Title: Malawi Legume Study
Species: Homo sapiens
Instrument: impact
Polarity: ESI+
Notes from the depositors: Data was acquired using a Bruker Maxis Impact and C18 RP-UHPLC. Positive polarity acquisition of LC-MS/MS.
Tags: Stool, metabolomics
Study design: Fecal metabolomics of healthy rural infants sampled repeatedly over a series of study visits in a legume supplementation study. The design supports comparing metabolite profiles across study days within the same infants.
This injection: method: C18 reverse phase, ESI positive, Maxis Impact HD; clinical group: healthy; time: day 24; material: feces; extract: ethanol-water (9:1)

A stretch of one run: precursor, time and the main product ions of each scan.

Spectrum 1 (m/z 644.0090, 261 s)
data <- data.frame(Mz = c(129.102, 216.932, 357.150, 454.876, 455.229, 502.347, 555.487, 566.454, 568.195, 595.172, 602.025, 622.029, 641.004, 644.014),
  RelativeIntensity = c(6, 7, 8, 6, 7, 6, 8, 6, 6, 7, 12, 6, 25, 100))

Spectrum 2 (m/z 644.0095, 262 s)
data <- data.frame(Mz = c(125.993, 130.066, 219.022, 237.950, 260.145, 310.883, 331.020, 369.135, 398.164, 452.282, 467.005, 570.235, 637.964, 644.008),
  RelativeIntensity = c(6, 6, 9, 6, 8, 9, 10, 8, 6, 8, 9, 7, 11, 100))

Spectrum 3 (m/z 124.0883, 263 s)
data <- data.frame(Mz = c(83.061, 84.048, 124.085),
  RelativeIntensity = c(7, 9, 100))

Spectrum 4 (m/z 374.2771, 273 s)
data <- data.frame(Mz = c(119.085, 145.101, 159.116, 199.148, 213.163, 227.179, 239.179, 245.153, 254.203, 273.185, 337.254, 355.264, 356.267, 374.278),
  RelativeIntensity = c(4, 5, 4, 5, 6, 4, 9, 8, 6, 4, 5, 100, 29, 11))

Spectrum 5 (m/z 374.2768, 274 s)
data <- data.frame(Mz = c(133.102, 145.101, 159.117, 185.134, 199.147, 213.165, 227.179, 239.179, 245.153, 254.203, 337.252, 355.263, 356.267, 374.277),
  RelativeIntensity = c(3, 6, 5, 4, 5, 6, 4, 10, 10, 6, 5, 100, 30, 10))

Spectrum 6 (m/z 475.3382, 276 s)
data <- data.frame(Mz = c(121.018, 126.096, 163.022, 175.151, 292.275, 384.317, 392.669, 401.333, 402.858, 416.971, 424.663, 431.270, 447.239, 475.343),
  RelativeIntensity = c(7, 7, 7, 6, 7, 7, 8, 13, 6, 8, 9, 9, 8, 100))

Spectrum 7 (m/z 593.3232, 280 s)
data <- data.frame(Mz = c(124.076, 164.074, 180.101, 181.107, 225.139, 303.169, 304.174, 343.127, 343.164, 344.170, 345.181, 468.252, 591.313, 593.332),
  RelativeIntensity = c(9, 6, 64, 16, 4, 100, 21, 4, 62, 15, 6, 12, 31, 29))

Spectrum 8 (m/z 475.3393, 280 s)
data <- data.frame(Mz = c(82.943, 200.046, 202.981, 241.045, 252.796, 258.138, 432.284, 434.325, 449.519, 467.268, 472.301, 472.823, 473.296, 475.338),
  RelativeIntensity = c(6, 9, 6, 8, 6, 6, 6, 6, 6, 9, 11, 8, 9, 100))

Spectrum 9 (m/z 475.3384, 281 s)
data <- data.frame(Mz = c(180.097, 197.107, 239.172, 271.748, 342.155, 397.255, 410.033, 431.261, 440.933, 449.224, 454.267, 458.326, 473.294, 475.334),
  RelativeIntensity = c(8, 9, 9, 12, 9, 11, 9, 16, 8, 8, 9, 21, 8, 100))

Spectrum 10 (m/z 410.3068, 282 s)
data <- data.frame(Mz = c(84.080, 119.049, 136.074, 157.019, 161.001, 189.158, 255.217, 289.987, 331.965, 341.225, 351.202, 364.170, 374.137, 410.306),
  RelativeIntensity = c(7, 7, 10, 11, 7, 7, 7, 7, 8, 8, 8, 8, 8, 100))

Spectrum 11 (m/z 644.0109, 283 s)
data <- data.frame(Mz = c(191.075, 252.895, 253.107, 288.022, 337.100, 340.094, 381.089, 455.990, 473.705, 501.991, 581.952, 599.305, 641.740, 644.008),
  RelativeIntensity = c(8, 9, 10, 8, 11, 9, 8, 14, 9, 10, 9, 9, 10, 100))

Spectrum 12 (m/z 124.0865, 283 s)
data <- data.frame(Mz = c(83.055, 124.086),
  RelativeIntensity = c(5, 100))

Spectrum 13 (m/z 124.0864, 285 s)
data <- data.frame(Mz = c(84.957, 124.087),
  RelativeIntensity = c(8, 100))

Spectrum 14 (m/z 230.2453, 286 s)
data <- data.frame(Mz = c(95.046, 97.016, 131.057, 158.063, 165.161, 189.007, 199.070, 212.090, 215.030, 218.974, 230.244),
  RelativeIntensity = c(6, 7, 5, 8, 7, 6, 6, 7, 11, 6, 100))

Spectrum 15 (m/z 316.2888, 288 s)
data <- data.frame(Mz = c(105.035, 149.013, 149.060, 150.063, 164.112, 196.075, 206.036, 260.944, 268.151, 273.044, 276.117, 280.270, 294.963, 299.132),
  RelativeIntensity = c(12, 9, 100, 27, 9, 9, 8, 10, 9, 9, 11, 8, 10, 9))

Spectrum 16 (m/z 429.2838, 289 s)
data <- data.frame(Mz = c(131.078, 139.114, 225.990, 241.202, 365.041, 377.142, 387.232, 404.484, 413.309, 415.318, 421.831, 427.189, 427.520, 429.281),
  RelativeIntensity = c(8, 8, 8, 8, 7, 8, 8, 8, 20, 8, 8, 9, 8, 100))

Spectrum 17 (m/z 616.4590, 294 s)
data <- data.frame(Mz = c(243.942, 245.936, 246.920, 247.933, 269.937, 274.934, 287.948, 289.942, 290.927, 331.955, 393.974, 455.982, 475.992, 540.005),
  RelativeIntensity = c(60, 100, 59, 51, 42, 42, 82, 50, 46, 79, 58, 42, 69, 79))

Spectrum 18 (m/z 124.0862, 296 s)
data <- data.frame(Mz = c(83.060, 84.961, 124.086),
  RelativeIntensity = c(13, 6, 100))

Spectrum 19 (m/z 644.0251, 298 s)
data <- data.frame(Mz = c(135.123, 175.077, 192.881, 249.134, 292.100, 309.168, 369.160, 517.988, 540.582, 557.526, 601.999, 614.750, 625.315, 641.003),
  RelativeIntensity = c(57, 63, 65, 74, 100, 53, 57, 55, 61, 96, 57, 53, 57, 100))

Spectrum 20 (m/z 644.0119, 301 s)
data <- data.frame(Mz = c(103.041, 161.134, 183.119, 214.972, 281.038, 306.839, 315.138, 446.969, 509.124, 520.517, 586.397, 606.524, 641.008, 644.010),
  RelativeIntensity = c(6, 5, 6, 5, 6, 5, 5, 6, 5, 6, 5, 6, 12, 100))

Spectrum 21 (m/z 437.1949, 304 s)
data <- data.frame(Mz = c(149.133, 164.012, 199.096, 254.924, 293.183, 331.209, 341.803, 354.186, 394.032, 394.733, 412.064, 427.797, 435.278, 437.196),
  RelativeIntensity = c(4, 5, 5, 5, 4, 5, 4, 4, 4, 4, 7, 4, 5, 100))

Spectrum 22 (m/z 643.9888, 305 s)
data <- data.frame(Mz = c(188.102, 216.917, 217.138, 303.176, 313.072, 328.948, 365.140, 477.531, 508.500, 549.210, 576.783, 602.043, 641.363, 641.418),
  RelativeIntensity = c(36, 46, 46, 77, 59, 46, 42, 45, 57, 42, 42, 62, 100, 57))

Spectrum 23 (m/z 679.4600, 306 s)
data <- data.frame(Mz = c(95.086, 184.070, 312.291, 323.979, 326.303, 358.281, 477.209, 537.482, 538.362, 538.521, 539.518, 677.440, 677.561, 679.464),
  RelativeIntensity = c(11, 15, 15, 10, 12, 10, 10, 23, 19, 69, 11, 11, 18, 100))

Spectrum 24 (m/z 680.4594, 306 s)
data <- data.frame(Mz = c(184.071, 237.017, 242.956, 261.220, 327.307, 391.096, 405.179, 504.432, 515.043, 537.488, 538.514, 539.519, 678.499, 680.464),
  RelativeIntensity = c(13, 13, 12, 15, 17, 16, 14, 12, 17, 29, 100, 54, 31, 43))

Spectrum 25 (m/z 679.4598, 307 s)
data <- data.frame(Mz = c(107.075, 184.073, 184.889, 299.140, 308.027, 353.269, 391.930, 537.481, 538.516, 539.504, 622.039, 665.053, 677.557, 679.461),
  RelativeIntensity = c(4, 18, 4, 4, 7, 6, 4, 12, 24, 7, 4, 4, 11, 100))

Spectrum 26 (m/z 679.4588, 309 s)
data <- data.frame(Mz = c(184.072, 241.057, 264.272, 366.670, 370.179, 473.215, 486.184, 537.495, 538.414, 538.523, 539.518, 555.170, 677.344, 679.461),
  RelativeIntensity = c(8, 1, 2, 1, 1, 1, 1, 4, 1, 12, 2, 1, 1, 100))

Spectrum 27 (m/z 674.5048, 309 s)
data <- data.frame(Mz = c(117.090, 157.071, 184.070, 264.269, 292.224, 349.256, 365.117, 459.007, 538.511, 538.540, 576.310, 598.817, 639.476, 674.504),
  RelativeIntensity = c(36, 14, 40, 18, 11, 16, 16, 12, 29, 25, 17, 13, 12, 100))

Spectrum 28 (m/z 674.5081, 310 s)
data <- data.frame(Mz = c(117.091, 118.091, 178.071, 184.072, 251.077, 324.169, 388.296, 407.278, 410.667, 538.516, 551.197, 561.236, 658.417, 674.507),
  RelativeIntensity = c(45, 19, 19, 24, 19, 19, 20, 22, 19, 20, 21, 19, 19, 100))

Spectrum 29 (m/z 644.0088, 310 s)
data <- data.frame(Mz = c(184.084, 206.993, 258.252, 280.063, 310.171, 413.230, 474.268, 481.787, 540.957, 600.067, 640.994, 641.290, 641.348, 644.013),
  RelativeIntensity = c(9, 8, 7, 9, 7, 8, 10, 7, 8, 8, 10, 12, 8, 100))

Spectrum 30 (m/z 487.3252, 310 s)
data <- data.frame(Mz = c(120.080, 209.035, 290.222, 354.914, 409.180, 412.197, 413.235, 426.659, 429.210, 446.135, 447.219, 451.182, 454.013, 487.322),
  RelativeIntensity = c(7, 7, 12, 10, 8, 10, 11, 9, 11, 9, 18, 10, 9, 100))
